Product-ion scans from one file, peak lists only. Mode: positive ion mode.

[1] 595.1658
> (288.0582 0.10)
> (287.0552 1.00)

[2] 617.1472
> (288.0582 0.10)
> (287.0552 1.00)

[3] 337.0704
> (313.0701 0.03)
> (309.0752 0.15)
> (283.0599 1.00)

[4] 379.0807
> (313.0701 0.03)
> (309.0752 0.15)
> (283.0599 1.00)

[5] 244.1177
> (136.0620 1.00)

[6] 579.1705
> (271.0598 1.00)

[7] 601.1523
> (272.0630 0.09)
> (271.0598 1.00)

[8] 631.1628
> (301.0706 1.00)
> (286.0469 0.14)
> (258.0519 0.10)

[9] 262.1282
> (136.0620 1.00)

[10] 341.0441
> (341.0446 0.48)
> (327.0646 0.57)
> (313.0493 0.90)
> (299.0697 0.31)
> (285.0541 1.00)

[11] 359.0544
> (341.0803 0.03)
> (341.0446 0.48)
> (327.0646 0.57)
> (313.0493 0.90)
> (299.0697 0.31)
> (285.0541 1.00)

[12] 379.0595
> (367.0588 0.03)
> (341.0793 0.03)
> (341.0446 0.48)
> (327.0646 0.58)
> (313.0490 0.87)
> (299.0697 0.33)
> (285.0541 1.00)
